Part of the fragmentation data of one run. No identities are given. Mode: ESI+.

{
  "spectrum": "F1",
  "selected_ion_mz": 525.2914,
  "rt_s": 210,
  "moz": [525.2911],
  "relInt": [1.000]
}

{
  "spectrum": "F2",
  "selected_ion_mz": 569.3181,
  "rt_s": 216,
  "moz": [569.3180],
  "relInt": [1.000]
}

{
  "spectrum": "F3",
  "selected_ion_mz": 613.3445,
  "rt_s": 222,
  "moz": [613.3448],
  "relInt": [1.000]
}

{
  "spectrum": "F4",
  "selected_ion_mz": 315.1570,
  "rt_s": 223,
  "moz": [100.9905,139.0513,145.0170,152.0575,161.0638,163.0279,174.0722,183.0776,189.0432,196.0853,205.0915,207.0542,218.0985,227.1054,233.0699,249.1159,251.0797,259.0831,271.1305,277.0964,293.1427,315.1566],
  "relInt": [0.168,0.125,0.342,0.131,0.366,0.259,0.278,0.260,0.510,0.207,0.137,0.453,0.142,0.130,0.680,0.146,0.375,0.118,0.183,0.543,0.550,1.000]
}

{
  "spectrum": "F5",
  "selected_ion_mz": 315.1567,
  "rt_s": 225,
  "moz": [100.9906,145.0162,152.0601,161.0634,163.0289,174.0732,183.0758,189.0429,196.0824,205.0912,207.0525,218.0966,227.1070,233.0702,240.1118,251.0811,271.1313,277.0963,278.0991,293.1425,303.1104,315.1567],
  "relInt": [0.243,0.271,0.149,0.280,0.270,0.271,0.168,0.611,0.174,0.228,0.474,0.237,0.165,0.796,0.182,0.316,0.210,0.405,0.114,0.659,0.107,1.000]
}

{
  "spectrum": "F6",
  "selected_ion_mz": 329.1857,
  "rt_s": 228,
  "moz": [131.0637,133.0861,144.0715,177.1129,217.0965,221.1374,261.1235,287.1464],
  "relInt": [0.452,0.955,0.257,1.000,0.265,0.240,0.304,0.366]
}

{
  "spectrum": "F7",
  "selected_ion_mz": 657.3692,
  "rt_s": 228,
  "moz": [657.3694],
  "relInt": [1.000]
}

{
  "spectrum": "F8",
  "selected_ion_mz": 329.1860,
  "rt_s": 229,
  "moz": [133.0863,177.1119,178.1099],
  "relInt": [1.000,0.743,0.426]
}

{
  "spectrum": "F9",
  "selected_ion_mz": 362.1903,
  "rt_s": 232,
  "moz": [133.0859,144.0749,145.0168,189.0424,196.0849,205.0951,208.0563,233.0698,234.0725,243.1235,251.0799,277.0976,337.6706,338.1749,359.1806,359.6833,360.1847,362.1916],
  "relInt": [0.053,0.048,0.035,0.057,0.032,0.032,0.035,0.067,0.056,0.038,0.030,0.050,0.068,0.030,0.031,0.130,0.069,1.000]
}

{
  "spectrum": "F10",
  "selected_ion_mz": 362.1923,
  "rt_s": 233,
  "moz": [111.0415,133.0868,139.0505,145.0162,174.0738,177.1114,183.0796,189.0460,196.0863,207.0529,233.0687,234.0746,251.0809,277.0952,278.0974,315.6562,337.6706,347.1646,359.6846,360.1831,360.6823,362.1915],
  "relInt": [0.025,0.068,0.054,0.045,0.046,0.069,0.025,0.042,0.026,0.038,0.076,0.040,0.044,0.046,0.032,0.040,0.058,0.027,0.143,0.095,0.032,1.000]
}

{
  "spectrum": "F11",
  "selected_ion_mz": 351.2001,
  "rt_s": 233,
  "moz": [131.0664,133.0855,144.0724,166.0854,173.0669,177.1120,188.0967,217.0963,261.1227,287.1451,331.1742,347.1697],
  "relInt": [0.180,1.000,0.317,0.165,0.140,0.440,0.167,0.132,0.175,0.135,0.119,0.096]
}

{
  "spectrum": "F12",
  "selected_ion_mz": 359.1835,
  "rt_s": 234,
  "moz": [133.0869,145.0168,161.0635,163.0284,174.0723,183.0781,189.0433,196.0833,207.0539,218.1002,233.0694,234.0706,240.1111,251.0804,262.1248,277.0952,303.1160,315.1536,321.1230,337.1690,337.6698,359.1837],
  "relInt": [0.098,0.149,0.094,0.112,0.099,0.069,0.211,0.168,0.166,0.062,0.456,0.051,0.084,0.172,0.059,0.229,0.073,0.074,0.079,0.157,0.058,1.000]
}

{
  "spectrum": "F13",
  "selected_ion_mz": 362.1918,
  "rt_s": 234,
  "moz": [177.1092,189.0432,207.0546,233.0705,234.0685,277.0948,337.6784,359.6839,360.1843,362.1905],
  "relInt": [0.068,0.060,0.058,0.070,0.083,0.083,0.053,0.118,0.090,1.000]
}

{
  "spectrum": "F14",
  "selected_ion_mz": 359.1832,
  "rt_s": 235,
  "moz": [100.9918,133.0847,139.0476,145.0160,163.0311,183.0771,189.0434,196.0841,207.0530,218.0977,233.0695,234.0737,240.1120,249.1152,251.0802,277.0954,303.1097,315.1535,321.1212,337.1689,338.1742,359.1838],
  "relInt": [0.095,0.144,0.088,0.159,0.096,0.151,0.281,0.138,0.207,0.183,0.448,0.116,0.132,0.134,0.234,0.218,0.128,0.093,0.160,0.250,0.089,1.000]
}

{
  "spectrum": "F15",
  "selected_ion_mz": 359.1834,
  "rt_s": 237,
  "moz": [133.0864,139.0534,145.0160,161.0638,174.0721,177.1114,183.0776,189.0435,196.0848,205.0884,207.0535,218.1010,233.0689,240.1120,251.0769,259.0848,262.1236,277.0930,315.1584,321.1230,337.1689,359.1839],
  "relInt": [0.390,0.102,0.143,0.106,0.135,0.181,0.136,0.328,0.202,0.105,0.262,0.209,0.359,0.135,0.216,0.105,0.117,0.334,0.102,0.167,0.371,1.000]
}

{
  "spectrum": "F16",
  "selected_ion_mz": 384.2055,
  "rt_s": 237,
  "moz": [120.0439,133.0831,145.0182,163.0281,174.0718,177.1119,189.0426,196.0844,207.0554,218.0993,221.1370,233.0711,237.0624,277.0968,287.1504,322.1202,359.6828,381.1970,381.6983,382.1979,382.6986,384.2049],
  "relInt": [0.018,0.012,0.016,0.011,0.013,0.020,0.020,0.019,0.013,0.014,0.010,0.030,0.014,0.010,0.011,0.012,0.018,0.015,0.056,0.049,0.009,1.000]
}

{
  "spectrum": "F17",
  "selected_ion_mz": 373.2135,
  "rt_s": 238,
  "moz": [133.0853,134.0863,144.0760,166.0853,171.0619,177.1125,191.0736,199.0924,217.0954,219.1206,221.1379,243.1192,261.1237,287.1461,303.1400,331.1726,349.1811],
  "relInt": [1.000,0.070,0.323,0.129,0.061,0.621,0.081,0.065,0.119,0.072,0.155,0.085,0.065,0.092,0.068,0.140,0.087]
}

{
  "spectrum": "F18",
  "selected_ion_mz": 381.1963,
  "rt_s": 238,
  "moz": [133.0853,145.0161,152.0579,161.0639,163.0272,174.0725,177.1107,183.0769,189.0434,196.0852,207.0540,218.0985,233.0691,240.1116,251.0808,262.1235,277.0949,321.1225,359.1815,359.6829,365.1473,381.1959],
  "relInt": [0.067,0.077,0.048,0.075,0.055,0.088,0.068,0.104,0.151,0.107,0.109,0.133,0.235,0.102,0.106,0.070,0.163,0.081,0.179,0.047,0.064,1.000]
}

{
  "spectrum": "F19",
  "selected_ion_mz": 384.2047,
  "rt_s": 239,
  "moz": [111.0412,133.0858,145.0158,177.1132,189.0409,207.0555,233.0702,240.1157,251.0791,262.1308,287.1509,337.6670,381.6965,382.1989,384.2040],
  "relInt": [0.024,0.022,0.026,0.020,0.029,0.038,0.043,0.020,0.026,0.026,0.025,0.030,0.083,0.056,1.000]
}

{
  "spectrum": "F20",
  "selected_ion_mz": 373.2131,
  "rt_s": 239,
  "moz": [131.0704,133.0857,144.0747,166.0844,177.1113,331.1759],
  "relInt": [0.241,0.938,0.420,0.286,1.000,0.282]
}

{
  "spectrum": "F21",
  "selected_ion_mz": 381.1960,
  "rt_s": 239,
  "moz": [133.0860,144.0758,145.0186,174.0735,177.1114,183.0760,189.0434,196.0873,205.0890,207.0541,218.0992,233.0690,240.1105,249.1185,251.0799,277.0977,278.0989,303.1116,359.1853,359.6841,365.1455,381.1950],
  "relInt": [0.171,0.078,0.113,0.135,0.178,0.115,0.125,0.145,0.100,0.194,0.208,0.328,0.128,0.115,0.133,0.220,0.073,0.097,0.268,0.090,0.086,1.000]
}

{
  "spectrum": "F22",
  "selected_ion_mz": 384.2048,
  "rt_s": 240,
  "moz": [102.0677,124.0815,133.0866,146.0920,177.1115,233.0698,381.6962,384.2042],
  "relInt": [0.067,0.088,0.203,0.038,0.076,0.064,0.076,1.000]
}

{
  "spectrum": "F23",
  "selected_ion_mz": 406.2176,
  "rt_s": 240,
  "moz": [133.0872,144.0778,145.0177,163.0318,177.1123,189.0455,196.0862,199.0923,207.0536,233.0689,234.0745,240.1104,251.0817,277.0949,281.0919,381.6976,382.2011,403.2110,403.7099,404.2098,404.7159,406.2184],
  "relInt": [0.014,0.010,0.010,0.008,0.015,0.008,0.006,0.006,0.007,0.019,0.006,0.006,0.009,0.019,0.006,0.013,0.008,0.018,0.051,0.025,0.009,1.000]
}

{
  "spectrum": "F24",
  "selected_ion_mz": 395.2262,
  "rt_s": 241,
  "moz": [89.0598,102.0685,131.0676,133.0860,134.0886,144.0756,166.0884,177.1116,178.1151,199.0965,217.0993,221.1374,243.1199,261.1245,287.1454,305.1567,331.1693,347.1662,349.1783,375.1982,391.1906,393.2069],
  "relInt": [0.075,0.092,0.093,1.000,0.063,0.507,0.132,0.740,0.080,0.103,0.119,0.322,0.068,0.122,0.088,0.086,0.112,0.083,0.055,0.110,0.124,0.057]
}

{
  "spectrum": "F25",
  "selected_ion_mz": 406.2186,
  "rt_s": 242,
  "moz": [133.0867,144.0747,161.0612,163.0265,177.1129,189.0434,196.0863,207.0555,233.0688,277.0956,278.0979,305.1638,321.1229,322.1273,366.1452,381.6975,382.2001,403.2086,403.7101,404.2122,404.7135,406.2180],
  "relInt": [0.013,0.009,0.010,0.013,0.019,0.015,0.009,0.007,0.029,0.018,0.007,0.009,0.008,0.008,0.006,0.008,0.007,0.019,0.043,0.033,0.007,1.000]
}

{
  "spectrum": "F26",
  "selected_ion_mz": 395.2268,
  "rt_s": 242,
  "moz": [131.0643,133.0859,134.0885,144.0765,166.0853,177.1120,188.0985,199.0936,217.0937,219.1137,221.1378,261.1303,287.1484,331.1701,347.1713,349.1790,375.1967,376.1979,391.1943,393.2072],
  "relInt": [0.118,1.000,0.210,0.592,0.203,0.781,0.135,0.106,0.106,0.101,0.103,0.128,0.095,0.162,0.103,0.120,0.157,0.103,0.147,0.182]
}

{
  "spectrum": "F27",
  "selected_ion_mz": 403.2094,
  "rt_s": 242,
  "moz": [133.0860,144.0751,145.0179,161.0634,163.0267,174.0713,177.1112,189.0426,196.0850,207.0528,218.0983,233.0701,240.1115,251.0806,262.1241,277.0952,284.1387,303.1104,321.1205,359.1822,381.1945,403.2087],
  "relInt": [0.083,0.051,0.065,0.044,0.055,0.087,0.105,0.103,0.104,0.072,0.097,0.145,0.088,0.104,0.059,0.150,0.065,0.049,0.074,0.058,0.110,1.000]
}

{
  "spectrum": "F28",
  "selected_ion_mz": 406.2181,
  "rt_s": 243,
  "moz": [133.0851,144.0798,163.0259,177.1132,189.0437,207.0530,233.0734,251.0758,277.0977,403.7107,404.2149,406.2177],
  "relInt": [0.018,0.025,0.023,0.020,0.028,0.020,0.019,0.020,0.026,0.042,0.029,1.000]
}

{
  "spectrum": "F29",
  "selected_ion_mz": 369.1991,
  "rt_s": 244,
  "moz": [366.6908,367.1891,369.1995],
  "relInt": [0.142,0.070,1.000]
}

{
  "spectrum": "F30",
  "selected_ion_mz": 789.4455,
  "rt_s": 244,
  "moz": [789.4458,789.5780],
  "relInt": [1.000,0.015]
}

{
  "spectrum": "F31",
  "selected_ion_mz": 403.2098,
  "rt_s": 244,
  "moz": [124.0810,133.0869,145.0169,161.0660,163.0291,174.0727,177.1139,189.0413,196.0899,218.0991,227.1033,231.0597,233.0694,240.1113,251.0817,277.0968,278.1000,303.1112,321.1223,381.1953,381.7001,403.2088],
  "relInt": [0.157,0.215,0.177,0.157,0.141,0.140,0.160,0.271,0.096,0.140,0.118,0.100,0.305,0.189,0.252,0.347,0.100,0.092,0.136,0.266,0.116,1.000]
}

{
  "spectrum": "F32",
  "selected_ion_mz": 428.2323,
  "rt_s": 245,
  "moz": [133.0858,144.0760,163.0277,177.1107,189.0445,196.0847,207.0533,233.0699,240.1110,251.0813,277.0958,284.1417,321.1219,375.1968,403.2062,403.7080,404.2095,425.2208,425.7235,426.2227,426.7259,428.2318],
  "relInt": [0.018,0.008,0.012,0.015,0.008,0.013,0.009,0.020,0.006,0.006,0.017,0.006,0.009,0.007,0.008,0.006,0.010,0.031,0.063,0.017,0.006,1.000]
}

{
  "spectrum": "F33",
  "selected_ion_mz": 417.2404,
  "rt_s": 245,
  "moz": [102.0671,131.0667,133.0866,144.0761,155.1013,166.0862,175.0941,177.1124,178.1172,188.1003,199.0980,217.0990,221.1396,261.1258,265.1657,287.1442,305.1512,331.1711,347.1697,349.1802,375.1974,391.1974],
  "relInt": [0.130,0.088,1.000,0.351,0.078,0.219,0.103,0.775,0.100,0.095,0.117,0.076,0.139,0.098,0.075,0.074,0.083,0.113,0.121,0.105,0.128,0.108]
}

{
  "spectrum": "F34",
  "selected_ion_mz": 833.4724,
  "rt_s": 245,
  "moz": [133.0860,833.4724],
  "relInt": [0.010,1.000]
}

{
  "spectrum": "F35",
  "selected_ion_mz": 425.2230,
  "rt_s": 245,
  "moz": [133.0863,144.0766,161.0631,174.0721,177.1127,189.0435,196.0863,207.0531,218.0992,221.1386,233.0696,240.1121,251.0813,259.0857,262.1248,277.0963,284.1386,321.1213,403.2083,403.7104,409.1740,425.2223],
  "relInt": [0.160,0.109,0.046,0.081,0.080,0.084,0.113,0.138,0.101,0.054,0.185,0.140,0.084,0.058,0.094,0.154,0.063,0.057,0.130,0.073,0.045,1.000]
}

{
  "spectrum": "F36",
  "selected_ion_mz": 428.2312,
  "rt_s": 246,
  "moz": [133.0861,144.0753,177.1107,190.0484,196.0857,207.0542,218.0967,233.0712,234.0714,251.0789,262.1230,277.0972,284.1350,287.1441,331.1699,375.2025,403.2117,425.2228,425.7212,426.2225,426.7249,428.2306],
  "relInt": [0.019,0.011,0.022,0.009,0.011,0.015,0.011,0.019,0.013,0.014,0.012,0.025,0.012,0.013,0.009,0.009,0.016,0.025,0.041,0.021,0.012,1.000]
}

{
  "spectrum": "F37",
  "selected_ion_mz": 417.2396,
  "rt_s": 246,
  "moz": [102.0676,117.0968,133.0855,144.0761,166.0883,177.1128,221.1399,361.2167,375.1923,391.1959],
  "relInt": [0.147,0.152,0.937,0.516,0.233,1.000,0.288,0.157,0.181,0.238]
}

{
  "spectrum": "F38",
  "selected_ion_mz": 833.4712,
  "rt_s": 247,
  "moz": [833.4710],
  "relInt": [1.000]
}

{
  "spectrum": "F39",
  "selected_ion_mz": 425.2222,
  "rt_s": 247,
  "moz": [133.0871,144.0761,145.0164,174.0723,177.1109,189.0436,196.0860,207.0531,208.0622,218.0996,233.0710,240.1115,251.0791,262.1229,277.0984,306.1477,322.1295,365.1475,403.2080,403.7093,409.1669,425.2222],
  "relInt": [0.144,0.100,0.089,0.065,0.141,0.129,0.105,0.098,0.057,0.107,0.233,0.129,0.068,0.080,0.161,0.066,0.069,0.067,0.126,0.086,0.069,1.000]
}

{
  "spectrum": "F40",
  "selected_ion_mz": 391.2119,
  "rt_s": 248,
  "moz": [149.0223,189.0448,388.7045,389.2061,391.2106],
  "relInt": [0.036,0.034,0.067,0.061,1.000]
}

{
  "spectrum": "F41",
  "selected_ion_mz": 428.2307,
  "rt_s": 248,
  "moz": [89.0573,102.0667,124.0794,133.0860,146.0966,177.1122,189.0443,207.0517,218.0963,425.2212,425.7260,428.2305],
  "relInt": [0.028,0.072,0.046,0.226,0.036,0.069,0.029,0.034,0.028,0.039,0.053,1.000]
}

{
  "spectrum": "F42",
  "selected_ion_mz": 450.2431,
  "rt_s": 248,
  "moz": [133.0857,144.0772,145.0161,166.0900,177.1120,189.0452,196.0870,218.1006,221.1361,233.0692,251.0816,277.0968,403.7088,425.2230,447.2343,447.7364,448.2358,450.2437],
  "relInt": [0.016,0.019,0.009,0.005,0.011,0.006,0.006,0.006,0.006,0.008,0.008,0.008,0.007,0.009,0.039,0.036,0.017,1.000]
}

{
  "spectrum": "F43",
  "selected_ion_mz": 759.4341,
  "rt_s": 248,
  "moz": [759.4349],
  "relInt": [1.000]
}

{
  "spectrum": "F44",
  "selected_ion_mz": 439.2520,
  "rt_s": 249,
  "moz": [102.0678,131.0663,133.0854,134.0892,144.0755,155.0969,166.0879,177.1120,178.1152,188.0983,221.1375,261.1284,265.1644,287.1438,303.1429,305.1573,375.2031,391.1931,419.2299,435.2225],
  "relInt": [0.099,0.061,1.000,0.148,0.385,0.057,0.151,0.597,0.073,0.064,0.160,0.076,0.057,0.118,0.068,0.057,0.091,0.124,0.104,0.057]
}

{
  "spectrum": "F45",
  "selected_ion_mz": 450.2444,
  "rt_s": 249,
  "moz": [131.0703,133.0854,144.0766,145.0171,166.0870,177.1119,189.0428,196.0817,207.0557,218.0988,221.1369,233.0696,251.0805,277.0945,284.1372,425.2259,425.7220,447.2330,447.7365,448.2328,448.7434,450.2440],
  "relInt": [0.007,0.028,0.014,0.009,0.007,0.022,0.008,0.007,0.009,0.014,0.008,0.015,0.013,0.017,0.008,0.007,0.007,0.038,0.040,0.014,0.007,1.000]
}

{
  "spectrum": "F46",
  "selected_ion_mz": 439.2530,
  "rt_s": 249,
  "moz": [131.0636,133.0859,144.0743,166.0878,177.1107,178.1167,188.0984,199.0969,303.1440,305.1572,391.1917,419.2288,435.2210,437.2340],
  "relInt": [0.138,1.000,0.479,0.224,0.636,0.116,0.153,0.133,0.141,0.137,0.111,0.162,0.139,0.150]
}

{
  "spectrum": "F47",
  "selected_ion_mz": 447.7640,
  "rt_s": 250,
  "moz": [133.0860,144.0761,145.0155,166.0885,174.0710,177.1110,189.0426,196.0840,207.0552,218.1012,221.1368,233.0716,240.1110,251.0822,262.1229,277.0978,306.1506,321.1196,331.1752,403.2068,425.2196,425.7205],
  "relInt": [0.772,0.412,0.255,0.225,0.286,1.000,0.424,0.367,0.311,0.421,0.370,0.624,0.590,0.359,0.474,0.375,0.253,0.342,0.215,0.203,0.513,0.221]
}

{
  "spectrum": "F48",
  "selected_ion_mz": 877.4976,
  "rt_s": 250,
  "moz": [877.4985],
  "relInt": [1.000]
}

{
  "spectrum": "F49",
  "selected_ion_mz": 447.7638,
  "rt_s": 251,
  "moz": [133.0858,177.1109,189.0403,218.0990,233.0671,240.1125,251.0834,277.0981,413.2264,413.7226,414.2197],
  "relInt": [1.000,0.601,0.297,0.297,0.487,0.252,0.336,0.429,0.703,0.347,0.286]
}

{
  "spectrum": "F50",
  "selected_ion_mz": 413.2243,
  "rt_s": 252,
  "moz": [133.0857,207.0512,233.0714,388.6992,410.2159,410.7195,411.2187,413.2261],
  "relInt": [0.027,0.022,0.030,0.027,0.026,0.032,0.051,1.000]
}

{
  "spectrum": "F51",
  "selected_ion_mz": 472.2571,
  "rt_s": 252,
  "moz": [133.0858,144.0778,166.0901,177.1121,188.1024,189.0449,218.0987,221.1375,233.0680,240.1118,251.0838,277.0947,447.7406,469.2480,469.7490,470.2509,470.7469,472.2571],
  "relInt": [0.020,0.012,0.007,0.015,0.006,0.008,0.008,0.011,0.009,0.008,0.007,0.012,0.007,0.049,0.033,0.015,0.006,1.000]
}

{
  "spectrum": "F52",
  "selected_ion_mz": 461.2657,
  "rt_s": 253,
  "moz": [102.0667,122.0625,124.0809,133.0857,144.0763,166.0856,177.1128,178.1178,188.1014,221.1403,259.1183,261.1275,331.1725,375.2009,435.2176],
  "relInt": [0.111,0.148,0.136,1.000,0.579,0.139,0.693,0.168,0.131,0.229,0.094,0.130,0.086,0.118,0.104]
}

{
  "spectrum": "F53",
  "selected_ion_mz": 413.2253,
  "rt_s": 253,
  "moz": [410.7172,413.2242],
  "relInt": [0.040,1.000]
}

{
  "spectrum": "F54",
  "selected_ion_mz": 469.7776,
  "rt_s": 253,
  "moz": [102.0697,133.0854,134.0887,144.0763,145.0187,166.0918,174.0723,177.1122,189.0432,196.0836,218.1012,221.1393,233.0713,240.1116,251.0771,262.1266,277.0950,305.1557,321.1302,391.1707,447.2358,447.7403],
  "relInt": [0.201,0.975,0.243,0.911,0.327,0.490,0.210,1.000,0.332,0.220,0.345,0.357,0.401,0.385,0.233,0.268,0.536,0.206,0.206,0.242,0.717,0.204]
}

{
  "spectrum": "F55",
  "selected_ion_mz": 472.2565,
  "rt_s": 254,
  "moz": [133.0858,144.0749,177.1107,277.0954,469.2444,469.7486,472.2564],
  "relInt": [0.027,0.021,0.021,0.015,0.063,0.062,1.000]
}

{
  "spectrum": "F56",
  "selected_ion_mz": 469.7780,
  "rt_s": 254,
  "moz": [133.0855,144.0775,166.0888,177.1122,233.0707,277.0992,435.2393,447.2291],
  "relInt": [1.000,0.521,0.376,0.500,0.573,0.386,0.393,0.397]
}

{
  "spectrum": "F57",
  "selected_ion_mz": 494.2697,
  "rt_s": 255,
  "moz": [133.0859,144.0756,166.0902,177.1112,189.0424,233.0697,262.1250,277.0975,469.2558,469.7480,491.2621,491.7606,492.2654,494.2700],
  "relInt": [0.017,0.018,0.008,0.016,0.006,0.027,0.005,0.005,0.006,0.006,0.026,0.046,0.009,1.000]
}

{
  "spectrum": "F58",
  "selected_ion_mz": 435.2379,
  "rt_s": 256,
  "moz": [432.2330,432.7305,433.2342,435.2378],
  "relInt": [0.041,0.032,0.027,1.000]
}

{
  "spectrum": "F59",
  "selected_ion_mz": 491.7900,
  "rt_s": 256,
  "moz": [133.0865,144.0763,166.0890,174.0708,177.1099,189.0444,196.0868,205.0889,207.0559,218.0968,221.1369,233.0701,240.1115,243.1252,277.0959,284.1374,375.1962,435.2167,469.2428,469.7466,479.2430],
  "relInt": [1.000,0.462,0.419,0.194,0.917,0.238,0.210,0.197,0.288,0.206,0.375,0.522,0.313,0.277,0.621,0.245,0.188,0.202,0.355,0.233,0.199]
}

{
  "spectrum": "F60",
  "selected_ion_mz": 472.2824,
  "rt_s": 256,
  "moz": [102.0664,124.0806,133.0845,177.1108,469.2469,469.7542],
  "relInt": [0.501,0.450,1.000,0.313,0.354,0.440]
}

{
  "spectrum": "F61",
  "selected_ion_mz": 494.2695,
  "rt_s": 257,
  "moz": [133.0873,144.0790,177.1100,277.0979,491.2617,491.7611,492.2572,494.2693],
  "relInt": [0.026,0.017,0.018,0.016,0.045,0.053,0.016,1.000]
}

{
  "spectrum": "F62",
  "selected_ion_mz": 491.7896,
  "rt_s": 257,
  "moz": [133.0839,166.0887,177.1100,196.0874,218.0999,469.2525],
  "relInt": [0.844,0.803,1.000,0.629,0.491,0.597]
}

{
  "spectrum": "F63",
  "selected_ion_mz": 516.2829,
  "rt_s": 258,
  "moz": [133.0849,144.0764,166.0894,177.1119,188.1026,218.1005,221.1348,233.0687,240.1073,284.1382,513.2726,513.7748,514.2772,516.2820],
  "relInt": [0.025,0.019,0.013,0.018,0.008,0.009,0.008,0.013,0.008,0.007,0.046,0.041,0.024,1.000]
}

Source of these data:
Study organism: Homo sapiens
MS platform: maXis
Health: no asthma
Material: child mattress dust
Study: Mattress Dust
Keywords: asthma
